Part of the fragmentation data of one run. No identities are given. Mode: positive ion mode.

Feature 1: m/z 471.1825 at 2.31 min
strong (>30%): 471.1837
medium (5-30%): 140.0448 166.0451 180.0585 185.0463 186.1196 205.9781 209.0806 234.0874 259.0811 275.1030 281.9567 393.0579 415.7260 451.1127 468.1734 468.2057 469.1722

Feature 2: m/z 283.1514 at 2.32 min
strong (>30%): 283.1513
medium (5-30%): 172.0579 215.0199 268.0764 281.1328
weak (<5%): 85.0261 125.0962 126.0948 134.0791 148.0948 198.1048 200.0535 205.0314 221.0993 243.1440 265.1376 267.1678 278.8823

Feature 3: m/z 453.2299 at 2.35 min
strong (>30%): 453.2296
medium (5-30%): 201.0635 222.0132 222.0733 236.1220 268.0535 275.0687 286.0776 290.0840 297.0501 319.0718 326.1826 355.0861 358.1284 371.0751 390.1002 435.2136 451.2127

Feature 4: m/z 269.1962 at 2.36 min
strong (>30%): 112.0853 269.1967
medium (5-30%): 75.0239 113.0893 131.1261 139.0372 159.1183 167.0702 168.1324 171.0634 183.2076 199.9977 206.1263 209.0429 211.0919 222.1245 237.9646 255.0864

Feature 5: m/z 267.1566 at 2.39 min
strong (>30%): 267.1546
medium (5-30%): 110.0679 137.0696 148.1105 149.0397 154.0596 155.0842 168.0931 193.8797 194.0782 203.1413 209.1031 215.0219 225.1168 245.1644 259.0334 265.1324
weak (<5%): 151.0811

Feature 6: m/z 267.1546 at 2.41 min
strong (>30%): 267.1573
medium (5-30%): 85.0519 86.0946 113.0600 121.0603 134.0804 140.0594 142.0764 192.0320 205.0378 209.1157 215.0523 223.1297 224.0731 225.9972 231.1385 245.0508 265.1400

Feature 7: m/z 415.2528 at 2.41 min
strong (>30%): 89.0578 133.0839 145.0423 149.0574 177.1121 216.1203 415.2484
medium (5-30%): 123.1106 131.0861 167.0999 219.0594 280.1274 309.2089 310.1897 321.1068 360.4041 389.0884 413.1882

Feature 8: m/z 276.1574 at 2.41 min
strong (>30%): 276.1569
medium (5-30%): 98.0711 146.0427 164.0588 166.0687 191.0775 195.1652 197.0002 207.0860 217.0624 222.0624 234.0459 238.0546 253.2795 263.0759 264.0706 265.0824 268.0490

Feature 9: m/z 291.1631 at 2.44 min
strong (>30%): 291.1645
medium (5-30%): 98.0583 131.1276 157.1082 241.0462 267.1016 278.0571
weak (<5%): 114.1024 115.0836 169.0895 183.0688 201.0492 207.0827 221.0587 222.0680 235.0744 237.0905 279.0630

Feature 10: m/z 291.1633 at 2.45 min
strong (>30%): 291.1635
medium (5-30%): 98.0595 114.1002 131.1295 157.1097 278.0544
weak (<5%): 115.0762 140.0790 189.0656 235.0735 249.0943 262.0648 263.0684 264.0770 265.0676 267.0994 270.1581 279.0621

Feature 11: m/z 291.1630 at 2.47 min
strong (>30%): 291.1618
medium (5-30%): 131.1276 157.1059 169.0831 198.1052 207.0817 217.0253 235.0724
weak (<5%): 98.0649 177.1006 205.0668 212.1106 229.0887 230.1722 234.0594 244.2388 252.0767 278.0624

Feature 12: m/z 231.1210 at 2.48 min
strong (>30%): 80.0396 96.9980 105.0312 111.0797 152.0800 175.0963 178.0943 184.1680 186.1484 190.0475 190.0669 195.0983 209.0718 213.0414 213.1113 221.1086 224.1047 231.1228

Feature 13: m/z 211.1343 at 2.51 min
strong (>30%): 105.0326 149.0583 193.1250
medium (5-30%): 81.0684 82.0296 93.0680 95.0474 107.0438 119.0835 131.0816 133.0995 134.1022 145.0155 150.0594 151.1111 155.0741 172.8293 175.1128

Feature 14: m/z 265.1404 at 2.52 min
strong (>30%): 207.0952 265.1411
medium (5-30%): 105.0325 126.9293 159.0973 160.9897 161.0790 187.0760 188.0900 197.0058 199.0693 201.0359 209.0745 220.0989 225.2250 228.1122 249.1157 251.0600

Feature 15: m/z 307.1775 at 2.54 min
strong (>30%): 137.0584 307.1776
medium (5-30%): 114.0989 131.1318 189.0526 217.0522 305.1805
weak (<5%): 97.0646 109.0348 157.1119 206.0821 212.1012 222.0614 242.1048 247.0863 265.1523 267.0589 289.1125

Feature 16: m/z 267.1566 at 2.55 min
strong (>30%): 249.1117 267.1569
medium (5-30%): 116.0607 154.0753 159.0828 187.0790 189.0527 189.0875 203.0697 231.1009 249.1428 250.1149
weak (<5%): 141.0648 167.0676 173.0724 207.2219 243.1354 251.1336

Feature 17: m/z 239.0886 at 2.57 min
strong (>30%): 239.0891
medium (5-30%): 130.9996 163.0683
weak (<5%): 93.0644 121.0609 139.0762 160.9348 163.0283 168.0480 179.1077 179.1500 182.0636 192.1417 203.0355 205.0840 211.9379 233.0706 235.0926

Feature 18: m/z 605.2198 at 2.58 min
strong (>30%): 605.2221
medium (5-30%): 136.0766 249.1070 250.1145 261.1099 287.0207 289.0171 323.1547 337.1125 365.1326 433.1830 602.2134 602.7105 603.2196
weak (<5%): 155.1120 267.1598 338.1023 602.3203

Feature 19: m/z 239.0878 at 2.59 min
strong (>30%): 239.0894
medium (5-30%): 83.0474 118.9233 122.0655 146.0437 157.0469 160.0843 163.0703 191.0922 194.1211 196.1149 196.9539 199.0667 211.0657 215.0613 222.1716 223.0613 237.1725

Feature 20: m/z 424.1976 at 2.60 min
strong (>30%): 424.1949
medium (5-30%): 86.0716 277.1268
weak (<5%): 197.0092 202.0848 227.0711 249.1336 289.1346 307.1095 350.1669 351.1407 361.1573 381.0298 389.1673 406.1858 407.2009 422.2067 422.2515

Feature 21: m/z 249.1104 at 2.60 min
strong (>30%): 249.1103
medium (5-30%): 84.0787 93.0660 110.0694 144.0769 155.9726 161.0609 175.0709 180.0743 187.0710 188.0844 189.0508 197.0093 201.0977 205.0805 221.0801 229.1340 238.0492

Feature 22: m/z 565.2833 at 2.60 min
strong (>30%): 337.1059 565.2833
medium (5-30%): 194.0336 283.1476 563.1456
weak (<5%): 179.1193 181.0469 247.1155 250.1179 281.1306 285.0156 286.0849 305.1235 365.1327 399.0299 404.1495 428.7225 522.1523

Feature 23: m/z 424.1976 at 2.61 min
strong (>30%): 424.1966
medium (5-30%): 86.0705 406.1936 422.2077
weak (<5%): 129.9127 131.0471 144.0381 179.1167 189.1239 202.1125 209.1097 260.0995 282.0829 290.1696 316.1384 331.1604 376.1801 417.1255

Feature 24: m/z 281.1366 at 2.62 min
strong (>30%): 281.1347
medium (5-30%): 99.0452 121.0294 149.0332 160.0783 164.0313 181.0873 193.0831 197.0152 219.1375 225.0943 239.0092 241.8450 258.9133 262.1432 265.0968 265.1442 269.9666

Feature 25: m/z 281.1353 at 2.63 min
strong (>30%): 281.1345
medium (5-30%): 81.0712 129.1010 141.0652 151.0365 159.0784 165.0878 175.1109 182.1310 192.1196 208.0508 225.1816 231.0842 233.1776 251.1216 263.1683 267.0559 279.1212

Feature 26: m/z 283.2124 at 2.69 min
strong (>30%): 112.0859 283.2115
medium (5-30%): 113.0888 265.1463
weak (<5%): 123.0400 281.1393

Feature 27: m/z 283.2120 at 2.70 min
strong (>30%): 112.0851 283.2109
medium (5-30%): 123.0404 251.1213
weak (<5%): 105.0364 167.0660 172.1344

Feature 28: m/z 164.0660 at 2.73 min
strong (>30%): 164.0661
medium (5-30%): 105.0322
weak (<5%): 93.0705 115.0479 122.0180 122.0414 123.0444 124.0542 124.0865 134.0282 137.0553 138.0711

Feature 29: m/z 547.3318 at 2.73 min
strong (>30%): 89.0585 133.0838 177.1096 337.1036 547.3331
medium (5-30%): 134.0889 221.1348 233.0766 235.0598 258.1341 327.2037 338.1115 353.2142 453.1540 503.3126 526.9897 545.1846 545.2312

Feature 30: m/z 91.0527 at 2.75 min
strong (>30%): 91.0526
medium (5-30%): 76.5107 79.0208 88.0022
weak (<5%): 80.4202

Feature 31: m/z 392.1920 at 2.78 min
strong (>30%): 260.1501 392.1935
medium (5-30%): 155.0717 160.0616 172.0644 189.0634 261.1548
weak (<5%): 188.0632 233.0892

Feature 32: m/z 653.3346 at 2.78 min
strong (>30%): 337.1038 653.3368
medium (5-30%): 338.1091

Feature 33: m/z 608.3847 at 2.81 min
strong (>30%): 133.0835 267.1560 591.3613 608.3857
medium (5-30%): 89.0578 177.1114 221.1352 265.1458 268.1542 293.1359 365.1345 366.1326 592.3635
weak (<5%): 90.0623 157.0458 337.1032 338.1046 408.1545

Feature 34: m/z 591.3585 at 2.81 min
strong (>30%): 89.0578 133.0820 177.1129 591.3591
medium (5-30%): 87.0441 134.0901 219.1256 221.1364 265.1610 268.1591 296.0950 310.1182 337.1056 345.2186 365.1267 503.1487 547.3371 589.2120

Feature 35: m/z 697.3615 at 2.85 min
strong (>30%): 697.3630
weak (<5%): 215.0222 245.0719 258.1112 283.0493 283.1150 296.1050 297.1074 316.1444 337.0977 368.1530 382.0729 382.0973 383.2186 399.1135 462.5291 575.1949 694.3713

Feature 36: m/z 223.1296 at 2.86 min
strong (>30%): 223.1315
medium (5-30%): 79.0514 105.0723 109.1034 131.0761 150.0864 151.1255 152.1358 153.0508 160.0763 163.0338 163.0610 177.1030 180.0654 200.0517 207.1431 212.0369 213.0658

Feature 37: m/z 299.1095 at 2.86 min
strong (>30%): 299.1108
medium (5-30%): 99.0394 137.0981 180.1122 195.0622 197.0633 213.0738 240.1123 249.1122 263.1230 274.9110 282.0509 297.1705 297.2188
weak (<5%): 169.0663 174.0469 276.1061 282.1220

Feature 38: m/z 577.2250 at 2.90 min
strong (>30%): 267.1573 337.1026 365.1364 577.2233
medium (5-30%): 84.0805 127.0410 160.0655 167.0718 261.1069 263.1176 265.1407 276.1232 365.0973 367.1935 413.2639 488.1400 574.2314 574.2736

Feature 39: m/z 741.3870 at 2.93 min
strong (>30%): 741.3878
weak (<5%): 149.0555 265.1066 297.1551 337.1050 339.1267 357.0732 413.1380 424.1357 426.1756 432.1573 499.6505 566.2977 602.1581 720.3449 738.4537 739.3012 739.3475

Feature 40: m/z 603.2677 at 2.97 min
strong (>30%): 245.0691 263.0794 415.1637
medium (5-30%): 227.0587 416.1649 417.1633 433.1739
weak (<5%): 337.1090 365.1387 419.1592

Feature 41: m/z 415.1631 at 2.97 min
strong (>30%): 227.0605 245.0692 263.0806 415.1595
medium (5-30%): 112.1129 189.0420 189.1130 201.0973 233.0747 237.9303 263.0443 339.1949 355.9237 388.2135 396.2704 401.2245 413.1803 413.2213

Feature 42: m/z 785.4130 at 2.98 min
strong (>30%): 785.4139
medium (5-30%): 445.1821 781.4597
weak (<5%): 79.0546 131.0768 167.0656 269.1328 286.3184 319.0990 351.1891 365.1324 367.2040 381.1939 401.1439 473.1425 525.9919 635.1866 635.8307

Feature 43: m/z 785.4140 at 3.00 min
strong (>30%): 785.4128
medium (5-30%): 237.1595 275.6971 327.1357 335.0560 337.1017 339.1905 365.1933 369.0703 404.1837 437.4682 445.1824 459.2057 473.1426 487.0769 567.2098 583.5697 679.4172

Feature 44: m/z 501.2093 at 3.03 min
strong (>30%): 501.2078
medium (5-30%): 268.0982 498.2098 498.7038
weak (<5%): 86.0951 89.0577 110.0486 172.0346 184.9519 203.0501 261.1093 355.0951 359.1769 380.0463 418.6961 499.2030 499.2595 499.7029

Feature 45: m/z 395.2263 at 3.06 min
strong (>30%): 89.0579 133.0844 144.0780 166.0902 188.1062
medium (5-30%): 90.0607 102.0710 107.0684 177.1109 180.1025 199.1261 210.1188 262.1591 263.1544 303.1207 309.1855 393.1960 393.2237

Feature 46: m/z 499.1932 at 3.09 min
strong (>30%): 499.1940
medium (5-30%): 180.0759 496.6810 497.1872
weak (<5%): 107.0493 159.0642 180.1034 227.0646 247.0638 281.1507 282.1655 302.0617 335.1270 342.0482 372.1666 470.0950 496.1844 497.2990

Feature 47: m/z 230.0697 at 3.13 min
strong (>30%): 105.0326 215.0221 230.0697
medium (5-30%): 106.0358 149.0590 150.0620 160.9894 163.0272 179.0014 197.0117 207.0534 225.0636
weak (<5%): 77.0376 95.0476 181.0378 198.0146 212.0991 216.0237

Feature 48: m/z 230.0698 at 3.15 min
strong (>30%): 105.0319 230.0703
medium (5-30%): 106.0359 149.0585 150.0621 160.9909 163.0257 179.0013 197.0123 207.0531 215.0221 225.0653
weak (<5%): 77.0364 181.0365 198.0157 211.0950 212.1009 216.0257

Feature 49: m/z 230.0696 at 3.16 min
strong (>30%): 105.0323 230.0701
medium (5-30%): 149.0579 150.0618 160.9898 163.0268 179.0006 181.0380 197.0114 198.0144 207.0509 215.0211
weak (<5%): 106.0322 212.1016 216.0265 225.0594

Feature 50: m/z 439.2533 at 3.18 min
strong (>30%): 233.0783
medium (5-30%): 89.0578 133.0831 166.0884 177.1094 210.1157 232.1286 283.0250
weak (<5%): 90.0597 144.0758 188.1017 190.1214 221.1406 309.1978 334.1012 428.2598 437.2348

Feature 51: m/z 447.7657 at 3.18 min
strong (>30%): 89.0571 133.0825 188.1005 221.1276 232.1308 233.0775 234.0833 235.0873 439.2531
medium (5-30%): 131.0674 137.0569 149.0579 166.0865 177.1093 179.0722 229.0707 283.0333 446.2084

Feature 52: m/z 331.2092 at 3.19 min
strong (>30%): 149.0590 331.2094
medium (5-30%): 150.0615 230.0702 329.1940
weak (<5%): 105.0356 197.0154

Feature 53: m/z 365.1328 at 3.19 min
strong (>30%): 365.1360
medium (5-30%): 363.1867
weak (<5%): 95.0471 105.0335 137.0598 141.0948 147.0787 180.0097 181.1199 189.0099 206.0495 215.0072 250.0466 256.0770 266.0938 283.0403 285.0631 349.1977

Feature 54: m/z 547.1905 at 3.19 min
strong (>30%): 337.1048
medium (5-30%): 233.0787 338.1080

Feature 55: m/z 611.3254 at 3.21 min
strong (>30%): 608.3127 611.3318
medium (5-30%): 89.0577 133.0849 149.0592 185.0750 217.1023 233.0728 313.0617 337.1073 344.1830 365.1324 417.0797 437.2356 439.2077 449.1534 600.8398 609.3227

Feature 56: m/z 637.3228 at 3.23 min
strong (>30%): 343.1643 344.1735 637.3232
medium (5-30%): 285.1584 287.1460 313.0887 323.1423 337.0977 345.1747 346.1753 469.2548 470.2577 512.2345 633.8462
weak (<5%): 135.1090 195.0775 299.1739 635.2804

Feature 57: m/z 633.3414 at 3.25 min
strong (>30%): 630.3292 630.8451 633.3370
medium (5-30%): 133.0880 177.1092 233.0791 241.1255 267.0523 285.1340 303.0844 343.1616 365.1287 405.1341 469.1395 481.2711 622.3442 622.8445 631.3615

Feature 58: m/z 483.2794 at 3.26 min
strong (>30%): 89.0581 133.0841 166.0901 177.1137
medium (5-30%): 87.0416 90.0625 149.0560 155.0982 175.0969 188.1003 199.1253 221.1410 232.1306 243.1293 243.1478 349.1388 472.7901 481.2828

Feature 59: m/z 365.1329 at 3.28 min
strong (>30%): 365.1349
weak (<5%): 149.0229 151.1107 167.0701 183.0962 197.0155 215.0191 216.0634 223.0915 245.0964 251.1243 271.0315 283.0536 285.1867 309.1710 347.1865 363.1581 363.1778

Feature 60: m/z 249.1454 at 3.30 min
strong (>30%): 249.1450
medium (5-30%): 130.0532 149.0915 150.1171 154.0423 156.0894 166.0959 173.0934 183.0000 185.0153 203.0763 209.0654 215.0216 220.0071 236.0532 241.0747 245.0849 247.0605

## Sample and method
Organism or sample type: Homo sapiens
Instrument: maXis
Preparation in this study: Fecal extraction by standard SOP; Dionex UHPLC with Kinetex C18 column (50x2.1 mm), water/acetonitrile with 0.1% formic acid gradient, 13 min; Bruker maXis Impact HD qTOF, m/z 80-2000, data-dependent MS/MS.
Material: feces
Study: Danone fermentation study
